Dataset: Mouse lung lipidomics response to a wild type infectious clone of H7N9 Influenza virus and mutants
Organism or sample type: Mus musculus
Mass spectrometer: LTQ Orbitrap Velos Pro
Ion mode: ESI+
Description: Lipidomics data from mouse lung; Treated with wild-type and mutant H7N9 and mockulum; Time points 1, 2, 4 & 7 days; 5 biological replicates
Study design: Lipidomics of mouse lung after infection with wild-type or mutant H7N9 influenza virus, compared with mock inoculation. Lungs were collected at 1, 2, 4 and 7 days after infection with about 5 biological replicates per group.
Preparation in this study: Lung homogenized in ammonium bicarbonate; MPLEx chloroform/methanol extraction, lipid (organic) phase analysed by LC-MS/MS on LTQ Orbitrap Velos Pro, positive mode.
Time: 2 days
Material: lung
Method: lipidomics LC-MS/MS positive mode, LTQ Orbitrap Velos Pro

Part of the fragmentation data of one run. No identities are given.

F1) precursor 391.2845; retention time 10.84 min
over 30%: 279.0690	148.9206. 10 to 30%: 335.0632	260.9290	166.9233	113.0880	71.0517. up to 10%: 373.2421.

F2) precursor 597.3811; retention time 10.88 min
over 30%: 579.6835	553.2772	552.3312	499.5060. 10 to 30%: 580.5156	578.7745	565.5293	561.4827	509.2105	452.2476.

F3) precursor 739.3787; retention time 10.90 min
over 30%: 721.5156	703.3088	680.4014	679.4146	653.5753	641.5126	618.3628	554.4870	545.4406. 10 to 30%: 659.4373.

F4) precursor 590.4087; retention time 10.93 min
over 30%: 581.9952	573.4164	572.4838	549.4296	545.1362	533.3451	485.3928. 10 to 30%: 555.3448	554.4503	490.2243.

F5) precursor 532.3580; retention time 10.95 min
over 30%: 431.2356	375.1730. 10 to 30%: 487.2984. up to 10%: 532.3558	432.2400	376.1760	319.1098.

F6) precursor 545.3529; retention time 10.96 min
over 30%: 527.5062	526.8003	503.2498	500.5679	489.3377	487.3687	485.3199	481.1027. 10 to 30%: 529.1959	447.5175.

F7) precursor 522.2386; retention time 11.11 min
over 30%: 505.1672	504.3803	449.2113. 10 to 30%: 503.2401	477.2355	466.2713	459.2468	337.4148. up to 10%: 505.8143	464.2358.

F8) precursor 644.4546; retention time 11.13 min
over 30%: 627.4783	626.2183	600.2761	599.3801	586.3854	581.4874. 10 to 30%: 585.3448	451.2936	425.2966	377.2574.

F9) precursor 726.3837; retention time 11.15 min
over 30%: 709.2734	708.3210	682.5032	681.2756	652.1395	628.6101	596.4398	364.1914. 10 to 30%: 675.9253	660.0938.

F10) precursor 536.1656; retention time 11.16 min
over 30%: 344.9769	299.0622	281.0515	149.0450. 10 to 30%: 415.0370	378.1819	359.0295	221.0846	167.0557. up to 10%: 341.0179.

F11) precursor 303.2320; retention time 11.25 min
over 30%: 285.1980	267.1761. 10 to 30%: 257.1043	201.1314. up to 10%: 286.1718	247.1407	243.1665	233.1342	219.0484.

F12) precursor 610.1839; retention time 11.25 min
over 30%: 355.0704	285.0101. 10 to 30%: 400.9852	299.0623	281.0518	239.0953	221.0845	149.0450. up to 10%: 418.9955	415.0371.

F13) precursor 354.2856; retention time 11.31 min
over 30%: 337.2465	175.0410	103.0457.

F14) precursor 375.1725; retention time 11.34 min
over 30%: 375.1730	319.1101	263.0472.

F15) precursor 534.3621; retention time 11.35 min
over 30%: 534.3616	489.3041	433.2413	432.2387	377.1790	376.1761. 10 to 30%: 488.3029	375.1718.

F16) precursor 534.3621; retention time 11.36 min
over 30%: 489.2893	488.3445. 10 to 30%: 433.2497	432.2621. up to 10%: 489.9540.

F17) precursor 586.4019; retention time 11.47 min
over 30%: 569.3939	487.2896. 10 to 30%: 568.1845	541.6508	523.3687	431.2369. up to 10%: 545.0647	526.3457	435.3854	362.3017.

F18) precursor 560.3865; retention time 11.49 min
over 30%: 543.3956	542.3844	515.4340	497.4990	487.4492	400.2148. 10 to 30%: 525.2463	504.3019	486.3184	431.2890.

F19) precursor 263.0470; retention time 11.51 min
over 30%: 245.1384. 10 to 30%: 235.1741	203.0727. up to 10%: 246.0981	231.2418	217.2378	189.0757	179.1810	163.1624	149.1823.

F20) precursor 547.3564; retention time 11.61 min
over 30%: 529.2748	502.2837. 10 to 30%: 487.3523	422.3705	362.3351. up to 10%: 530.3893	515.2087	489.3076	484.3093	421.2991.

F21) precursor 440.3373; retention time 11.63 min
over 30%: 423.2901	219.1230. 10 to 30%: 422.1561	395.2539	381.1766	279.2183	261.1695	243.1231	237.1310	144.9578.

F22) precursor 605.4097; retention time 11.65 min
over 30%: 547.3707. 10 to 30%: 546.4066. up to 10%: 265.2379.

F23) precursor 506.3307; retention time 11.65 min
over 30%: 433.2415	377.1792	376.1761. 10 to 30%: 489.3033	432.2384. up to 10%: 375.1722	321.1127	320.1143	100.1123.

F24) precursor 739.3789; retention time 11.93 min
over 30%: 721.3279	707.3529	694.5624	647.2467. 10 to 30%: 718.5675	709.0000	679.5540	656.1570	641.7261	455.1384.

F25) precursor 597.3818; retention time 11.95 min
over 30%: 588.8582	580.2767	579.3677	552.4707	539.4637	534.3458	449.1932	433.2232. 10 to 30%: 541.3475	356.2294.

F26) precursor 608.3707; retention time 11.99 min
over 30%: 599.6577	591.3619	590.3226	563.3746	553.1686	550.3438	548.3741	545.4349	510.5064	466.1568.

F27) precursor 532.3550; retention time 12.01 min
over 30%: 431.2353	375.1727. 10 to 30%: 487.2979. up to 10%: 532.3560	319.1097.

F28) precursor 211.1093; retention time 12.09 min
over 30%: 193.1478. 10 to 30%: 175.1212	165.2010	155.0649. up to 10%: 183.1255	169.0266	153.1419	147.0056	138.9988	121.1327.

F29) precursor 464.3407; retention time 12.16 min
over 30%: 447.1745	408.2261. 10 to 30%: 446.2799	419.3603	298.2312	297.2159	243.2186	217.2204. up to 10%: 267.2207	145.1319.

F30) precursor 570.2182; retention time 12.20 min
over 30%: 553.3356	552.2619	385.2478. 10 to 30%: 525.3792	507.4107	449.1955. up to 10%: 514.2704	489.4059	483.3534	311.2916.

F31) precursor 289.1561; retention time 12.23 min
over 30%: 289.1556	233.0917	177.0290	106.0866. 10 to 30%: 228.2047. up to 10%: 271.2061	227.2022	179.0723	125.0002	107.0901.

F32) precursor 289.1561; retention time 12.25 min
over 30%: 271.2319	233.0711. 10 to 30%: 272.2121	243.2571	106.0646. up to 10%: 261.0193	229.0312	215.2755	205.2313	187.2026.

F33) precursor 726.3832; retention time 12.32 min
over 30%: 709.4399	708.4954	666.3285	635.6085	628.6873. 10 to 30%: 707.5490	691.5875	681.3717	593.6250	541.4322.

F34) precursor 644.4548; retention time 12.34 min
over 30%: 627.4379	626.3873. 10 to 30%: 599.4397	585.4087	581.4092	487.3417	459.3298. up to 10%: 564.4493	482.2769	158.0987.

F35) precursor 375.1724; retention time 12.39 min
over 30%: 375.1730	319.1102	263.0473.

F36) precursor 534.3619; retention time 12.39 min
over 30%: 489.3039	433.2415	432.2385	377.1790	376.1763. 10 to 30%: 375.1701. up to 10%: 488.3066	431.2329	321.1108.

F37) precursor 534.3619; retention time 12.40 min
over 30%: 489.2911	488.3293. 10 to 30%: 433.2224	432.2348.

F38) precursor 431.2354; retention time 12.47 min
over 30%: 375.1730	319.1101. 10 to 30%: 263.0473. up to 10%: 98.9845.

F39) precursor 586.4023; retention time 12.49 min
over 30%: 487.3382. 10 to 30%: 569.5168	545.2507	526.2407	523.4686	431.2865. up to 10%: 568.4478	541.4511	527.2455	488.1915.

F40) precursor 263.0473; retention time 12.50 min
over 30%: 245.1877. 10 to 30%: 246.2340	205.2280	181.0298	123.1394. up to 10%: 221.2278	217.2267	216.0396	207.1718	189.1228.

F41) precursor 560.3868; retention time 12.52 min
over 30%: 543.3074	542.2209	515.4754	497.3755	488.5828	487.2737. 10 to 30%: 525.1879	500.3441	463.3852	279.0478.

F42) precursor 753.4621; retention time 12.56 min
over 30%: 736.5468	267.1223. 10 to 30%: 753.4509	735.5657. up to 10%: 655.5520	486.8680	392.3430	211.1923.

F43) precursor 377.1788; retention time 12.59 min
over 30%: 377.1792	321.1156	320.1131	265.0524. 10 to 30%: 264.0502. up to 10%: 263.0471.

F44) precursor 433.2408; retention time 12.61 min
over 30%: 377.1793	98.9844. 10 to 30%: 376.1765	321.1159	210.9503	208.9533. up to 10%: 377.0907	320.9211	320.1140	244.9978.

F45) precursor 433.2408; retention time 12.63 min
over 30%: 377.1458. 10 to 30%: 376.1816	322.8841	320.9015. up to 10%: 415.4044.

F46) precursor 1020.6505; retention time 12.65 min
over 30%: 1004.6272	1002.5740	985.8000	960.4996	959.3955	957.2549	952.2417	912.4691	879.5530	862.4137.

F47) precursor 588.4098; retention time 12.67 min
over 30%: 571.3668	570.3947	543.3890	531.3950	528.2776	489.3675	488.4069. 10 to 30%: 532.1484	527.0931	525.4899.

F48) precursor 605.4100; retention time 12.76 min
over 30%: 547.3343. 10 to 30%: 546.3417. up to 10%: 560.3974.

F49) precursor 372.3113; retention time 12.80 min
over 30%: 372.3124	313.2222. 10 to 30%: 327.0525	211.1349	85.0497. up to 10%: 356.1011	355.1693	314.2053	309.2220	260.1149.

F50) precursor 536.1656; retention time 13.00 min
over 30%: 415.0371	299.0623	281.0517	149.0451. 10 to 30%: 359.0292	344.9769	341.0186	223.0638	221.0845	167.0556.

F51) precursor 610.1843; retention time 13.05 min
over 30%: 355.0704	299.0621	285.0100	281.0514	221.0845	149.0450. 10 to 30%: 418.9964	400.9854	344.9763	239.0950.

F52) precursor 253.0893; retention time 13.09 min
over 30%: 235.1929	210.9834. 10 to 30%: 217.1406	207.2476	195.0946	193.0539. up to 10%: 238.1688	197.1403	151.1025.

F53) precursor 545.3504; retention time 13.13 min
over 30%: 527.5491. 10 to 30%: 536.4551	528.4529	502.6030	500.4821	487.4147	485.4194	482.3633	471.3101	345.1665.

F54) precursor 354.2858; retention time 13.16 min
over 30%: 337.2746	175.0968	103.0904. up to 10%: 336.4082.

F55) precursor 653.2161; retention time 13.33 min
over 30%: 636.3218	635.5704	634.7544	593.3989	468.4733. 10 to 30%: 597.3392	595.5403	590.3371	467.4500	369.3705.

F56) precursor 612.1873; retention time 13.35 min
over 30%: 595.1833	357.0588. 10 to 30%: 356.0513	355.0628.

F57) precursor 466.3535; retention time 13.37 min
over 30%: 449.2842	448.2849	421.2829	407.3274	403.1248	388.2353	305.1479	245.2050. 10 to 30%: 434.1297	177.1286.

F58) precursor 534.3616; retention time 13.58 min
over 30%: 534.3629	489.3046	433.2415	432.2387	377.1789	376.1762. 10 to 30%: 488.3007. up to 10%: 431.2365	375.1729.

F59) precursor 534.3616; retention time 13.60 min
over 30%: 489.3174. 10 to 30%: 488.3354	433.3102. up to 10%: 432.2530.

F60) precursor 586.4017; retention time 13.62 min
over 30%: 569.4940	487.3503. 10 to 30%: 568.4598	551.4417	545.0813	541.3542	523.4125	505.2961. up to 10%: 525.7987	415.3789.

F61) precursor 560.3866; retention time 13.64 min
over 30%: 543.3861	542.3028	515.2871	497.2820. 10 to 30%: 525.4537	486.2796	435.4336. up to 10%: 500.1005	487.4248	459.3178.

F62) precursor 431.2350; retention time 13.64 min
over 30%: 375.1727	98.9844. 10 to 30%: 319.1098	210.9502	208.9532. up to 10%: 361.0273	343.0158	320.9204.

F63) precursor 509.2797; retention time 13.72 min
over 30%: 509.2735. 10 to 30%: 453.2399. up to 10%: 492.2979	491.3842	490.6919	465.2044	464.3116	454.2257	450.2604	449.2020.

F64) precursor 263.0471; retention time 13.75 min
over 30%: 245.1589. 10 to 30%: 245.9854	227.1918. up to 10%: 244.1237	221.0471	203.0916	175.1170	165.2070	163.1222	121.0795.

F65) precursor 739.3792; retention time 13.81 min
over 30%: 721.5255	703.4222	696.9999	681.5864	679.1787	641.3584	637.1235	636.3348	622.9109	554.6019.

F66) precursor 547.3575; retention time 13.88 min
over 30%: 530.4163	529.3266	502.2761. 10 to 30%: 488.3608	487.2771. up to 10%: 501.3706	405.3891	362.3239.

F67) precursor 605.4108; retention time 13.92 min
over 30%: 547.3904. 10 to 30%: 546.3996. up to 10%: 588.3883	549.3660	545.3035	265.3148.

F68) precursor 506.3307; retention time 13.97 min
over 30%: 489.3044	433.2411	432.2384	377.1788	376.1771. up to 10%: 487.2886	431.2384.

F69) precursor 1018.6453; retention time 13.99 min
over 30%: 532.3902	531.3433. 10 to 30%: 929.6929. up to 10%: 1000.4258	993.9507	993.2092	959.4486	941.7029	640.0680.

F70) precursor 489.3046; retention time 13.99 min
over 30%: 377.1789	376.1756. 10 to 30%: 375.1740	321.1153	320.1133. up to 10%: 433.2451	319.1103.

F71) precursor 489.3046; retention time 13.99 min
over 30%: 433.2801	432.3233. 10 to 30%: 377.2025. up to 10%: 376.2005.

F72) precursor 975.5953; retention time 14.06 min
over 30%: 489.2885	488.2611	487.2753	432.2101	431.2206	376.1355	375.0876. 10 to 30%: 433.2779	377.1213	318.9935.

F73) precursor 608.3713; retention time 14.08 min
over 30%: 591.4132	590.3463	552.3138	549.2850	548.3147	510.4946. 10 to 30%: 563.4041	547.2540	503.3651	267.2036.

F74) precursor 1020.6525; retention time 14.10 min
over 30%: 1003.5944	1002.8701	964.7822	963.7224	916.5216	651.3622	534.2931	533.3295	531.3932. 10 to 30%: 947.2842.

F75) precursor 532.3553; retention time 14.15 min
over 30%: 431.2351	375.1725. 10 to 30%: 487.2978. up to 10%: 532.3558	319.1099.

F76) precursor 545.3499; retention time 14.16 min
over 30%: 527.3644	184.0020. 10 to 30%: 185.0503. up to 10%: 526.3763.

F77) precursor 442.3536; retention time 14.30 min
over 30%: 424.2240	397.2885	383.2919	245.1878	239.2213	221.2274	145.0389. 10 to 30%: 271.1802	270.2736	263.2339.

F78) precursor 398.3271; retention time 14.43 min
over 30%: 339.2773. 10 to 30%: 353.2675	269.2432	237.2286	219.1893. up to 10%: 380.2831	340.2318	283.2874	255.1490	227.1950.

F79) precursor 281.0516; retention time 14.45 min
over 30%: 263.1036. 10 to 30%: 245.2119	235.1709. up to 10%: 221.1609	207.1424	179.1642	165.1203	153.1710.

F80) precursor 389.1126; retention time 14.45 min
over 30%: 333.1354	333.0900. 10 to 30%: 332.1371	292.9618	277.0346	175.7917	149.0222	94.0432.

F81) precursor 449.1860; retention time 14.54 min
over 30%: 314.2774	193.0262	155.0105	137.0000	117.0103. 10 to 30%: 313.2745	243.0184	211.0367	156.0140	147.0207.

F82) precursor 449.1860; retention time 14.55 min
over 30%: 418.1667	314.2635	313.2662	243.9843	242.9953. up to 10%: 405.2571	154.9825	146.9454.

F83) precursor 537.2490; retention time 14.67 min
over 30%: 416.0377	300.0629	299.0623	282.0521	281.0517	184.0735	149.0451. 10 to 30%: 360.0298	345.9774	150.0440.

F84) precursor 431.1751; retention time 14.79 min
over 30%: 375.1288	335.1680	320.9157	318.9706. 10 to 30%: 343.0017	279.1577	271.1866	241.1456	215.0686. up to 10%: 353.2127.

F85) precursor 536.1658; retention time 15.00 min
over 30%: 344.9770	299.0624	281.0517	149.0451. 10 to 30%: 415.0373	359.0294	221.0845	184.0735	167.0557. up to 10%: 326.9663.

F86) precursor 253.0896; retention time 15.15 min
over 30%: 235.1664	211.0316	195.0741. 10 to 30%: 236.0003	217.1150	207.2527	197.1441	193.0917. up to 10%: 177.0640	175.0950.

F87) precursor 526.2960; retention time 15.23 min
over 30%: 508.2618	385.2494. up to 10%: 509.2445.

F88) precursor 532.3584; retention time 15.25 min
over 30%: 431.2353	375.1728. 10 to 30%: 487.2979. up to 10%: 532.3539.

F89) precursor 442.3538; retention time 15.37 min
over 30%: 397.2471	383.2077	239.1936. 10 to 30%: 425.2766	424.3215	379.2539	271.0944	221.2123	144.9283. up to 10%: 270.2340.

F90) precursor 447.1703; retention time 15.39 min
over 30%: 391.0812	335.1193. 10 to 30%: 431.0518	289.0273	279.0224	271.1251	258.9330	215.0509. up to 10%: 223.0419	141.0185.

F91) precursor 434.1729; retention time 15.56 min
over 30%: 389.0155. 10 to 30%: 416.3413	378.1747	371.2137	322.9228	320.9024	297.0338. up to 10%: 417.2617	324.8713	323.9570.

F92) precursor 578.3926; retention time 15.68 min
over 30%: 561.3675	560.3907	533.3802	520.2495	437.4156. 10 to 30%: 535.4078	522.0678	515.4127	504.5039	461.3327.

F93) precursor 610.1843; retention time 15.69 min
over 30%: 400.9851	355.0698	299.0620	285.0098	281.0517	221.0842	184.0733	149.0449. 10 to 30%: 418.9951	239.0949.

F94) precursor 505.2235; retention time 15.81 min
over 30%: 481.0553	472.0705	462.2769	445.2651	376.1830	364.2837	335.7407	320.0567	295.3150	189.0782.

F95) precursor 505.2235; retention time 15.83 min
over 30%: 488.3103	487.1825. 10 to 30%: 364.3108. up to 10%: 488.9762	460.1979	444.4615.

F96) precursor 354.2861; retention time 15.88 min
over 30%: 337.1729	175.0307	103.0204. up to 10%: 336.1520	309.1555.

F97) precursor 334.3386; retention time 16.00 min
over 30%: 334.3386	120.0891	119.0858. 10 to 30%: 121.0924. up to 10%: 214.2440	213.2408	212.2374.

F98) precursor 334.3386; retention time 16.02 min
over 30%: 214.1512	213.1663	120.0101	119.0071. 10 to 30%: 317.1100	316.2426	216.2356	215.1878	212.1859	121.0359.

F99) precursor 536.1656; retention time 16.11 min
over 30%: 415.0369	299.0621	281.0514	149.0450. 10 to 30%: 359.0289	344.9766	341.0184	221.0845	184.0733	167.0556.

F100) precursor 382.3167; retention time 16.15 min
over 30%: 364.1714	337.2254	175.0681	103.0637. 10 to 30%: 365.3348. up to 10%: 340.3095	324.2369	320.6915	319.3060.

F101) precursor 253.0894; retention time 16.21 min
over 30%: 235.1410	210.9529	195.0556. 10 to 30%: 217.1787	207.2595	197.1887. up to 10%: 193.0027	176.9664	165.1917	125.0732.

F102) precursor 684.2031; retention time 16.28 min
over 30%: 359.0289	341.0185	285.0103	225.0431	221.0845	149.0450. 10 to 30%: 355.0703	299.0620	239.0951	184.0734.

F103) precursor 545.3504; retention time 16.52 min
over 30%: 184.0733	104.1072. 10 to 30%: 500.1453	444.0816	185.0768. up to 10%: 527.3311	443.0802	105.1105.

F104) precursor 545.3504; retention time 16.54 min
over 30%: 527.3284	501.1989	500.1645. 10 to 30%: 528.3962	499.3642	485.2661	183.9581. up to 10%: 464.3185	185.0350.

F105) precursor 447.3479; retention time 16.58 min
over 30%: 431.1073	391.2157	307.1685	289.1636	141.0886. 10 to 30%: 429.3786	353.2754	148.9900	99.1156. up to 10%: 430.0626.

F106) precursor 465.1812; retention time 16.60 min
over 30%: 433.1436	387.1884. 10 to 30%: 447.3950	409.1183. up to 10%: 448.1736	433.8567	377.2523.

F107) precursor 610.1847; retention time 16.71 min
over 30%: 355.0701	299.0623	285.0099	281.0512	221.0843	184.0733	149.0450. 10 to 30%: 400.9847	344.9767	239.0949.

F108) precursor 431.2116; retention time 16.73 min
over 30%: 431.2115	98.9844. 10 to 30%: 225.0441	208.9532. up to 10%: 361.0252	337.1934	225.0675	210.9502	161.0727	95.0259.

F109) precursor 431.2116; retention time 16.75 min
over 30%: 320.8900	318.9035	225.0247. 10 to 30%: 413.3658	375.1121	343.0671. up to 10%: 368.1927	311.3389	237.0367	208.9533.

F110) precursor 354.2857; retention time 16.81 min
over 30%: 337.2605	175.0702	103.0787. 10 to 30%: 336.4158. up to 10%: 309.2808.

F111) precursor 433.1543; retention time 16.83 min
over 30%: 377.0533	335.0969	322.8865	320.9281. 10 to 30%: 415.2690	321.9582	318.8322	289.1619	279.1008	210.9448.

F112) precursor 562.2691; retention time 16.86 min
over 30%: 184.0734. 10 to 30%: 433.1545	377.0918	279.1148. up to 10%: 321.0304	271.2057	223.0519	215.1426.

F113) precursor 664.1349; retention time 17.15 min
over 30%: 647.5439	646.5120	645.6264	621.4543	608.4773	607.6168. 10 to 30%: 619.3691	606.2662	604.5084	479.4283.

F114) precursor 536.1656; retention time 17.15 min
over 30%: 344.9768	299.0623	281.0516	149.0451. 10 to 30%: 415.0372	359.0296	221.0847	167.0555. up to 10%: 341.0185	223.0637.

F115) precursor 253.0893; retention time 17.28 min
over 30%: 235.1566	210.9929	194.9892. 10 to 30%: 217.1953	193.1832. up to 10%: 211.7943	197.1315	177.1259	169.0142	151.0776.

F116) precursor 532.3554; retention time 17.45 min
over 30%: 487.2661. 10 to 30%: 431.1892	391.2570.

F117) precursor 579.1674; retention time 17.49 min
over 30%: 549.2000. 10 to 30%: 523.1697	433.1812. up to 10%: 561.3172	335.1131.

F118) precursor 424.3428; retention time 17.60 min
over 30%: 407.2861	365.2450. 10 to 30%: 406.2256	379.2718	366.2866	263.2003	245.1283. up to 10%: 361.2556	230.2817	221.0922.
